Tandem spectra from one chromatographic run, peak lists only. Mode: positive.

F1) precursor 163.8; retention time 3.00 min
m/z | 51.3 | 53.1 | 64.0 | 75.5 | 88.9 | 104.3 | 106.9 | 112.5 | 112.9 | 114.9 | 115.9 | 116.8 | 116.9 | 118.0 | 123.0 | 124.0 | 124.9 | 133.9 | 134.4 | 134.8 | 135.9 | 137.9 | 144.9 | 158.8 | 163.8
RelativeIntensity | 5 | 39 | 41 | 13 | 55 | 5 | 37 | 63 | 39 | 41 | 100 | 52 | 36 | 33 | 37 | 51 | 53 | 54 | 11 | 37 | 48 | 43 | 64 | 31 | 58

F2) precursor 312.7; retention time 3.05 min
m/z | 104.9 | 124.9 | 131.9 | 136.0 | 141.0 | 151.8 | 156.8 | 170.1 | 170.8 | 173.0 | 173.3 | 177.0 | 178.8 | 195.2 | 212.3 | 225.7 | 230.8 | 245.7 | 247.8 | 250.7 | 251.7 | 258.7 | 259.7 | 264.7 | 269.7 | 276.7 | 278.7 | 280.6 | 294.7 | 295.7 | 295.8 | 312.7 | 312.9
RelativeIntensity | 37 | 66 | 33 | 39 | 43 | 36 | 38 | 21 | 47 | 32 | 46 | 58 | 35 | 46 | 52 | 56 | 48 | 56 | 26 | 43 | 37 | 41 | 41 | 35 | 100 | 40 | 92 | 38 | 83 | 21 | 16 | 49 | 28

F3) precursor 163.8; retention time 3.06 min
m/z | 65.0 | 73.0 | 96.0 | 97.9 | 99.9 | 103.9 | 104.9 | 124.9 | 126.9 | 128.8 | 133.9 | 133.9 | 133.9 | 139.9 | 142.9 | 163.9
RelativeIntensity | 32 | 5 | 41 | 39 | 17 | 31 | 48 | 100 | 39 | 34 | 41 | 34 | 46 | 6 | 37 | 31

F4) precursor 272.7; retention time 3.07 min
m/z | 114.7 | 115.9 | 119.9 | 123.9 | 131.1 | 132.8 | 138.8 | 139.0 | 148.5 | 149.0 | 150.9 | 155.8 | 156.8 | 168.9 | 174.5 | 182.8 | 185.7 | 192.8 | 196.8 | 198.9 | 199.8 | 202.8 | 202.8 | 210.8 | 212.7 | 216.8 | 222.8 | 230.4 | 232.7 | 234.8 | 242.7 | 249.7 | 250.9 | 252.7 | 261.2 | 267.9
RelativeIntensity | 27 | 44 | 41 | 36 | 14 | 53 | 33 | 30 | 54 | 37 | 29 | 47 | 33 | 40 | 22 | 45 | 27 | 48 | 29 | 38 | 54 | 44 | 30 | 40 | 37 | 71 | 64 | 15 | 53 | 100 | 52 | 44 | 11 | 45 | 51 | 41

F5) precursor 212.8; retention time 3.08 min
m/z | 88.9 | 97.9 | 98.4 | 104.9 | 106.9 | 116.0 | 116.9 | 118.8 | 120.8 | 122.8 | 124.9 | 131.8 | 132.8 | 133.6 | 133.9 | 134.8 | 136.8 | 138.0 | 138.8 | 140.9 | 140.9 | 142.9 | 143.8 | 145.8 | 148.7 | 156.0 | 158.9 | 163.8 | 163.9 | 168.8 | 172.8 | 174.8 | 179.9 | 191.8 | 194.7 | 198.8
RelativeIntensity | 46 | 100 | 37 | 36 | 85 | 55 | 44 | 39 | 28 | 43 | 60 | 28 | 33 | 21 | 51 | 36 | 42 | 33 | 34 | 42 | 23 | 35 | 40 | 61 | 5 | 51 | 37 | 45 | 14 | 50 | 23 | 44 | 56 | 55 | 24 | 46

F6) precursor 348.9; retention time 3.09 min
m/z | 130.9 | 140.8 | 142.4 | 143.0 | 147.9 | 150.1 | 158.0 | 160.3 | 160.5 | 161.1 | 180.9 | 198.8 | 201.6 | 204.8 | 244.7 | 252.9 | 260.7 | 262.7 | 269.7 | 269.8 | 270.3 | 271.7 | 279.4 | 280.4 | 288.7 | 290.7 | 294.6 | 299.7 | 300.1 | 309.9 | 312.6 | 346.9 | 347.0 | 348.9 | 349.0
RelativeIntensity | 17 | 8 | 11 | 18 | 20 | 10 | 13 | 6 | 11 | 10 | 14 | 13 | 10 | 16 | 9 | 13 | 19 | 17 | 4 | 5 | 7 | 12 | 6 | 3 | 12 | 13 | 12 | 10 | 13 | 10 | 9 | 15 | 6 | 100 | 4

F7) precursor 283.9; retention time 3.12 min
m/z | 67.7 | 69.3 | 98.9 | 99.0 | 100.0 | 102.0 | 105.0 | 114.9 | 152.0 | 158.8 | 164.8 | 166.9 | 176.5 | 179.8 | 180.8 | 185.9 | 194.7 | 197.9 | 202.7 | 208.9 | 217.2 | 234.7 | 242.7 | 243.7 | 244.7 | 266.7 | 269.7 | 270.6 | 271.7 | 271.9
RelativeIntensity | 38 | 57 | 100 | 9 | 53 | 43 | 38 | 35 | 42 | 43 | 31 | 48 | 15 | 45 | 33 | 38 | 49 | 42 | 44 | 43 | 22 | 35 | 31 | 49 | 54 | 48 | 39 | 31 | 32 | 13

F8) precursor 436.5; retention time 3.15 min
m/z | 78.6 | 111.4 | 117.0 | 186.9 | 229.9 | 278.2 | 281.0 | 282.7 | 294.8 | 302.6 | 305.6 | 312.7 | 314.6 | 319.1 | 329.6 | 334.6 | 338.6 | 340.9 | 346.6 | 346.8 | 351.1 | 354.7 | 357.6 | 378.5 | 379.7 | 381.1 | 383.5 | 386.5 | 396.9 | 397.1 | 397.5 | 414.9 | 416.5 | 433.0 | 433.8 | 436.9
RelativeIntensity | 41 | 35 | 27 | 28 | 29 | 30 | 18 | 32 | 11 | 28 | 24 | 19 | 35 | 45 | 26 | 39 | 25 | 32 | 24 | 25 | 35 | 37 | 33 | 25 | 29 | 32 | 42 | 45 | 21 | 32 | 32 | 35 | 18 | 25 | 20 | 100

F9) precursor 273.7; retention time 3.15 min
m/z | 49.9 | 122.9 | 125.2 | 126.9 | 140.8 | 142.4 | 142.7 | 148.0 | 155.8 | 158.8 | 162.1 | 170.8 | 176.8 | 176.9 | 180.8 | 184.8 | 188.0 | 190.7 | 191.7 | 198.8 | 201.8 | 204.8 | 208.8 | 216.8 | 222.8 | 231.0 | 232.7 | 234.8 | 236.7 | 242.7 | 252.7 | 253.8
RelativeIntensity | 21 | 15 | 14 | 18 | 20 | 13 | 30 | 22 | 17 | 18 | 18 | 12 | 21 | 8 | 17 | 21 | 13 | 18 | 26 | 39 | 24 | 13 | 18 | 55 | 21 | 25 | 14 | 100 | 18 | 22 | 7 | 6

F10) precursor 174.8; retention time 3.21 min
m/z | 60.6 | 78.6 | 92.9 | 97.9 | 97.9 | 98.0 | 99.7 | 106.9 | 115.9 | 116.8 | 118.8 | 120.8 | 122.8 | 133.9 | 134.8 | 134.9 | 136.8 | 137.8 | 138.8 | 139.1 | 139.2 | 141.9 | 142.9 | 147.8 | 151.0 | 154.8 | 156.8 | 157.8 | 158.8 | 163.8 | 166.8 | 170.8 | 172.8 | 174.8
RelativeIntensity | 17 | 11 | 12 | 14 | 10 | 14 | 6 | 17 | 10 | 15 | 13 | 12 | 16 | 16 | 10 | 13 | 12 | 13 | 34 | 6 | 6 | 8 | 14 | 10 | 5 | 19 | 100 | 13 | 7 | 17 | 13 | 11 | 17 | 45

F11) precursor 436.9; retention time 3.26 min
m/z | 149.7 | 163.0 | 207.9 | 244.9 | 252.9 | 254.7 | 264.9 | 283.7 | 288.7 | 296.6 | 298.1 | 300.6 | 306.6 | 314.6 | 316.7 | 318.6 | 319.7 | 328.6 | 331.6 | 334.6 | 338.7 | 344.5 | 345.8 | 350.6 | 350.9 | 375.9 | 378.3 | 380.6 | 381.5 | 396.5 | 414.5 | 419.5 | 420.0 | 436.8 | 436.9 | 436.9
RelativeIntensity | 24 | 13 | 39 | 38 | 31 | 39 | 17 | 53 | 27 | 27 | 24 | 26 | 23 | 20 | 47 | 39 | 31 | 21 | 30 | 24 | 37 | 19 | 36 | 44 | 40 | 27 | 34 | 30 | 36 | 37 | 15 | 9 | 22 | 28 | 100 | 47

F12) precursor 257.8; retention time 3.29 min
m/z | 53.6 | 53.6 | 71.2 | 84.2 | 95.0 | 108.0 | 124.4 | 139.0 | 151.5 | 156.8 | 174.8 | 176.0 | 179.4 | 179.7 | 179.8 | 182.8 | 183.9 | 193.9 | 194.7 | 194.8 | 197.8 | 198.8 | 200.7 | 201.8 | 202.7 | 212.7 | 216.8 | 218.8 | 220.7 | 222.8 | 224.1 | 234.7 | 238.7 | 242.9 | 252.7 | 252.8
RelativeIntensity | 17 | 18 | 56 | 33 | 33 | 39 | 5 | 32 | 35 | 36 | 35 | 14 | 38 | 34 | 30 | 40 | 26 | 37 | 33 | 37 | 41 | 35 | 49 | 31 | 39 | 26 | 67 | 33 | 49 | 38 | 40 | 100 | 28 | 27 | 36 | 12

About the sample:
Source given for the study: Bryozoans and Tunicates
Mass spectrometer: maXis
Preparation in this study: Extracted with ethyl acetate and methanol; UPLC-MS/MS on a Bruker maXis qTOF.
Study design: Benthic interaction samples (mostly bryozoans and tunicates) were collected from ARMS plates in Moorea.
Setting: ARMS plates, Moorea, Pacific Ocean
Method: UPLC-MS/MS qTOF maXis
Extract: ethyl acetate and methanol
Study: Moorea Interactions 2014 UPLC-MS/MS qTOF Maxis
MassIVE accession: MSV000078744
